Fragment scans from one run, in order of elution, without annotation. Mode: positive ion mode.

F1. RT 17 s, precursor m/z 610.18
73.05   74, 91.06   199, 167.06   110, 239.10   317, 285.01   228, 299.06   269, 355.07   999, 373.08   85, 415.04   76, 418.99   75

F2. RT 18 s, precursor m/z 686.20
91.06   570, 167.06   316, 239.09   449, 355.07   433, 357.07   522, 359.03   840, 360.03   501, 361.03   999, 429.09   369, 431.09   760

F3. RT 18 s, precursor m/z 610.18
73.05   67, 91.06   196, 167.06   118, 239.09   312, 285.01   225, 299.06   260, 355.07   999, 373.08   85, 415.04   61, 418.99   90

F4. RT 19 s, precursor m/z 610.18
73.05   73, 91.06   181, 167.06   111, 239.09   320, 285.01   213, 299.06   267, 355.07   999, 373.08   81, 415.04   74, 419.00   78

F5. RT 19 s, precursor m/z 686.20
91.06   639, 225.04   349, 239.09   512, 355.07   456, 357.07   472, 359.03   861, 360.03   475, 361.03   999, 429.09   362, 431.09   744

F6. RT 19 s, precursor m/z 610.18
73.05   79, 91.06   214, 167.06   107, 239.09   325, 285.01   225, 299.06   272, 355.07   999, 373.08   78, 415.04   74, 419.00   87

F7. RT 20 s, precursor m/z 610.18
73.05   76, 91.06   193, 167.06   118, 239.09   300, 285.01   209, 299.06   245, 355.07   999, 373.08   75, 415.04   60, 418.99   77

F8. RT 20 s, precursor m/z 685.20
91.06   482, 167.06   308, 225.04   256, 239.09   479, 355.07   432, 356.07   456, 359.03   999, 360.03   947, 429.09   433, 430.09   716

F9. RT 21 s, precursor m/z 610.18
73.05   75, 91.06   211, 167.06   128, 239.09   343, 285.01   220, 299.06   272, 355.07   999, 373.08   77, 415.04   77, 419.00   87

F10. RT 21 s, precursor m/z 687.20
91.06   748, 356.07   466, 357.07   480, 359.03   614, 360.03   999, 361.03   944, 362.03   768, 430.09   420, 431.09   586, 432.09   785

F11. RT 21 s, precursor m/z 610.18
73.05   64, 91.06   192, 167.06   126, 239.09   348, 285.01   225, 299.06   264, 355.07   999, 373.08   83, 415.04   79, 419.00   90

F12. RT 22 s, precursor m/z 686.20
91.06   572, 225.04   313, 239.10   518, 355.07   455, 357.07   432, 359.03   743, 360.03   440, 361.03   999, 429.09   343, 431.09   716

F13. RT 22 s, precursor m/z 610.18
73.05   74, 91.06   192, 167.06   120, 239.09   337, 285.01   232, 299.06   273, 355.07   999, 373.08   84, 415.04   72, 419.00   78

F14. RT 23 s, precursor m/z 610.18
73.05   84, 91.06   180, 167.06   108, 239.09   330, 285.01   233, 299.06   257, 355.07   999, 373.08   79, 415.04   84, 419.00   97

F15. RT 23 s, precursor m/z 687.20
91.06   685, 239.09   463, 356.07   476, 357.07   507, 359.03   575, 360.03   802, 361.03   999, 362.03   714, 431.09   557, 432.09   686

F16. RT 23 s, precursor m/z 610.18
73.05   72, 91.06   201, 167.06   113, 239.09   310, 285.01   223, 299.06   272, 355.07   999, 373.08   82, 415.04   66, 419.00   93

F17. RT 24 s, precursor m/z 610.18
73.05   72, 91.06   173, 167.06   125, 239.09   330, 285.01   214, 299.06   276, 355.07   999, 373.08   71, 415.04   70, 419.00   83

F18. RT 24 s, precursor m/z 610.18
73.05   83, 91.06   203, 167.06   130, 239.09   327, 285.01   235, 299.06   280, 355.07   999, 373.08   83, 415.04   73, 419.00   79

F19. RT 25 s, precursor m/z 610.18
73.05   75, 91.06   184, 167.06   135, 239.09   299, 285.01   213, 299.06   257, 355.07   999, 373.08   73, 415.04   74, 419.00   89

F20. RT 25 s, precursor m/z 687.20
91.06   755, 239.10   540, 356.07   475, 359.03   495, 360.03   886, 361.03   999, 362.03   619, 430.09   423, 431.09   391, 432.09   715

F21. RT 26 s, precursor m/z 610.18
73.05   73, 91.06   197, 167.06   105, 239.10   329, 285.01   213, 299.06   270, 355.07   999, 373.08   72, 415.04   64, 419.00   95

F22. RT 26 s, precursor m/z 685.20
91.06   503, 167.06   301, 225.04   313, 239.10   466, 355.07   426, 356.07   472, 359.03   989, 360.03   999, 429.09   426, 430.09   711

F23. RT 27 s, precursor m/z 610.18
73.05   82, 91.06   194, 167.06   113, 239.09   311, 285.01   224, 299.06   277, 355.07   999, 373.08   84, 415.04   76, 419.00   86

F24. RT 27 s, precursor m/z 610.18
73.05   79, 91.06   182, 167.06   138, 239.10   330, 285.01   231, 299.06   289, 355.07   999, 373.08   81, 415.04   71, 419.00   95

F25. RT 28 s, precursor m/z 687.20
91.06   873, 239.10   509, 356.07   590, 359.03   655, 360.03   861, 361.03   999, 362.03   807, 430.09   497, 431.09   496, 432.09   802

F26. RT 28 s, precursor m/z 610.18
73.05   71, 91.06   190, 167.06   125, 239.09   317, 285.01   207, 299.06   284, 355.07   999, 373.08   82, 415.04   70, 418.99   88

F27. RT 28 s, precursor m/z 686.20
91.06   640, 167.06   357, 239.09   558, 355.07   456, 357.07   512, 359.03   922, 360.03   481, 361.03   999, 429.09   355, 431.09   804

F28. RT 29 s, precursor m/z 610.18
73.05   66, 91.06   192, 167.06   116, 239.09   334, 285.01   214, 299.06   270, 355.07   999, 373.08   79, 415.04   78, 418.99   81

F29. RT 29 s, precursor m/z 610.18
73.05   79, 91.06   189, 167.06   114, 239.09   334, 285.01   200, 299.06   273, 355.07   999, 373.08   79, 415.04   67, 419.00   91

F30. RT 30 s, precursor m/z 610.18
73.05   69, 91.06   182, 167.06   100, 239.10   291, 285.01   193, 299.06   243, 355.07   999, 373.08   67, 415.04   69, 419.00   82

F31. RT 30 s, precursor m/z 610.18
73.05   67, 91.06   202, 167.06   133, 239.10   324, 285.01   226, 299.06   285, 355.07   999, 373.08   74, 415.04   89, 419.00   79

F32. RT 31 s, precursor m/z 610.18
73.05   67, 91.06   181, 167.06   153, 239.09   328, 285.01   234, 299.06   267, 355.07   999, 373.08   84, 415.04   75, 418.99   86

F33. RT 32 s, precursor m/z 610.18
73.05   88, 91.06   204, 167.06   107, 239.10   329, 285.01   241, 299.06   269, 355.07   999, 373.08   71, 415.04   79, 419.00   88

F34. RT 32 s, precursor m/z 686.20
91.06   628, 167.06   414, 239.09   492, 355.07   480, 357.07   499, 359.03   819, 360.03   480, 361.03   999, 429.09   363, 431.09   844

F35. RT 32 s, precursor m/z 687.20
91.06   653, 239.10   433, 356.07   432, 357.07   470, 359.03   495, 360.03   836, 361.03   999, 362.03   696, 431.09   439, 432.09   669

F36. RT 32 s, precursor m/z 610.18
73.05   69, 91.06   184, 167.06   112, 239.09   292, 285.01   211, 299.06   252, 355.07   999, 373.08   80, 415.04   70, 418.99   76

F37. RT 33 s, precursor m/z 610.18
73.05   71, 91.06   197, 167.06   116, 239.09   315, 285.01   228, 299.06   250, 355.07   999, 373.08   68, 415.04   76, 418.99   86

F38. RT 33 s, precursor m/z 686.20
91.06   619, 167.06   380, 239.09   500, 355.07   469, 357.07   453, 359.03   884, 360.03   438, 361.03   999, 429.09   422, 431.09   677

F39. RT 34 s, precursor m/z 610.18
73.05   77, 91.06   191, 167.06   115, 221.08   72, 239.10   307, 285.01   206, 299.06   242, 355.07   999, 373.08   80, 419.00   76

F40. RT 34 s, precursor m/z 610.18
73.05   68, 91.06   182, 167.06   122, 239.09   334, 285.01   230, 299.06   260, 355.07   999, 373.08   74, 415.04   89, 419.00   81

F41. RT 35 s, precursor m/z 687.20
91.06   715, 356.07   450, 358.07   399, 359.03   659, 360.03   756, 361.03   999, 362.03   743, 430.09   426, 431.09   514, 432.09   847

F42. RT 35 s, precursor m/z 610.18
73.05   75, 91.06   205, 167.06   118, 239.10   340, 285.01   186, 299.06   275, 355.07   999, 373.08   83, 415.04   77, 419.00   86

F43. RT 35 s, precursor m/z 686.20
91.06   644, 167.06   382, 239.10   582, 355.07   527, 357.07   435, 359.03   934, 360.03   529, 361.03   999, 429.09   369, 431.09   741

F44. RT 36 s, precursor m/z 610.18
73.05   75, 91.06   213, 167.06   117, 239.09   308, 285.01   217, 299.06   237, 355.07   999, 373.08   70, 415.04   86, 419.00   90

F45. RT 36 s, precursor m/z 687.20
91.06   736, 225.04   339, 239.09   356, 356.07   433, 359.03   603, 360.03   646, 361.03   999, 362.03   563, 431.09   460, 432.09   581

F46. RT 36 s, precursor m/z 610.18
73.05   76, 91.06   205, 167.06   132, 239.09   340, 285.01   218, 299.06   267, 355.07   999, 373.08   84, 415.04   70, 419.00   89

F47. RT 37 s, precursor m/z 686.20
91.06   581, 167.06   327, 225.04   321, 239.09   614, 355.07   511, 357.07   480, 359.03   795, 360.03   500, 361.03   999, 431.09   780

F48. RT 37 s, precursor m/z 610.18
73.05   78, 91.06   181, 167.06   118, 239.09   343, 285.01   206, 299.06   285, 355.07   999, 373.08   70, 415.04   70, 418.99   88

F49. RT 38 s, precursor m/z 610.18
73.05   82, 91.06   211, 167.06   127, 239.10   341, 285.01   241, 299.06   281, 355.07   999, 373.08   80, 415.04   77, 419.00   81

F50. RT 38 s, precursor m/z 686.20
91.06   715, 225.04   352, 239.09   569, 355.07   496, 357.07   487, 359.03   799, 360.03   487, 361.03   999, 429.09   383, 431.09   781

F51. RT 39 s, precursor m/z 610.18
73.05   60, 91.06   200, 167.06   122, 239.10   323, 285.01   244, 299.06   287, 355.07   999, 373.08   79, 415.04   90, 418.99   83

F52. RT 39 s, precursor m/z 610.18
91.06   201, 167.06   123, 221.08   67, 239.09   332, 285.01   235, 299.06   260, 355.07   999, 373.08   83, 415.04   78, 419.00   80

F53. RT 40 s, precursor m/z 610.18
73.05   69, 91.06   196, 167.06   117, 239.09   311, 285.01   221, 299.06   281, 355.07   999, 373.08   80, 415.04   65, 419.00   107

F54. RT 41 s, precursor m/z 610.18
73.05   73, 91.06   190, 167.06   122, 239.09   309, 285.01   213, 299.06   265, 355.07   999, 373.08   80, 415.04   76, 419.00   94

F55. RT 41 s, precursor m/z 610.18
73.05   73, 91.06   189, 167.06   130, 239.10   312, 285.01   211, 299.06   269, 355.07   999, 373.08   79, 415.04   72, 419.00   92

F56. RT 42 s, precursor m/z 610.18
73.05   66, 91.06   187, 167.06   121, 239.09   306, 285.01   236, 299.06   294, 355.07   999, 373.08   70, 415.04   65, 419.00   92

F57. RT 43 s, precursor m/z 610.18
73.05   59, 91.06   186, 167.06   117, 239.09   308, 285.01   217, 299.06   276, 355.07   999, 373.08   68, 415.04   71, 419.00   86

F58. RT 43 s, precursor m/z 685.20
91.06   571, 167.06   288, 225.04   291, 239.09   471, 355.07   449, 356.07   456, 359.03   941, 360.03   999, 429.09   442, 430.09   688

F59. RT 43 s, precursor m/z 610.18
73.05   79, 91.06   177, 167.06   109, 239.10   303, 285.01   228, 299.06   256, 355.07   999, 373.08   81, 415.04   65, 418.99   88

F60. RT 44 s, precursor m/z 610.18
73.05   68, 91.06   182, 167.06   109, 221.08   68, 239.09   330, 285.01   233, 299.06   286, 355.07   999, 373.08   79, 419.00   98

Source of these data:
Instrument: Orbitrap Fusion
Run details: material: vitamin B12 (cobalamin); run type: standard; method: Orbitrap Fusion
Dataset: Microcystis cobalamin chemotyping
MassIVE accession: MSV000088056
